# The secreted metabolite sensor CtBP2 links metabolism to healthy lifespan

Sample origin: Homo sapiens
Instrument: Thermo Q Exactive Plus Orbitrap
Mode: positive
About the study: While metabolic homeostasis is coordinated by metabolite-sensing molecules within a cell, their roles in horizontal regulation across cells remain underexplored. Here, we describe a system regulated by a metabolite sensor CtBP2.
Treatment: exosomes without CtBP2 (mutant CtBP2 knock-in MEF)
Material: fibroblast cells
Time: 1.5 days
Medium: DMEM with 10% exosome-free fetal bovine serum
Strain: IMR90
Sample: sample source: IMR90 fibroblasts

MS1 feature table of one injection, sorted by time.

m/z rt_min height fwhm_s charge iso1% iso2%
167.013 4.67 2.8e4 18 - - -
161.128 4.69 6.6e4 2 - - -
199.084 4.71 1.7e4 2 - - -
144.102 4.72 1.2e5 2 1 6 -
84.081 4.72 5.3e4 2 - - -
147.071 4.72 3.3e4 2 - - -
278.207 4.72 3.2e4 2 - - -
81.068 4.72 3.2e4 2 - - -
161.125 4.72 1.9e4 2 - - -
163.132 4.72 1.5e4 2 - - -
161.132 4.72 1.4e4 2 - - -
101.107 4.72 1.4e4 2 - - -
72.081 4.72 1.3e4 2 - - -
118.086 4.73 1.1e5 10 - - -
163.144 4.73 2.8e4 3 - - -
156.592 4.73 2.5e4 2 - - -
147.149 4.73 6.1e4 6 1 8 -
131.154 4.73 1.9e4 5 - - -
167.013 4.75 3.1e4 5 - - -
73.065 4.77 4.5e4 6 - - -
65.060 4.79 1.3e5 13 - - -
137.029 4.81 1.2e5 2 - - -
61.028 4.81 9.0e4 10 - - -
151.045 4.81 3.7e4 3 1 15 12
624.033 4.83 2.0e4 59 1 11 -
69.113 4.84 4.9e4 5 - - -
175.144 4.84 1.4e4 2 - - -
61.040 4.84 1.2e4 54 - - -
118.086 4.85 1.1e5 8 - - -
205.143 4.85 1.4e4 126 - - -
168.979 4.86 5.3e4 5 - - -
156.042 4.86 2.0e4 3 - - -
136.953 4.86 2.0e4 5 - - -
105.003 4.86 1.5e4 3 - - -
137.029 4.87 1.2e5 2 1 13 15
119.019 4.87 4.8e4 3 1 16 17
151.045 4.87 3.7e4 2 - - -
123.014 4.87 3.4e4 3 1 11 14
151.009 4.87 2.3e4 3 - - -
132.958 4.87 2.1e4 5 - - -
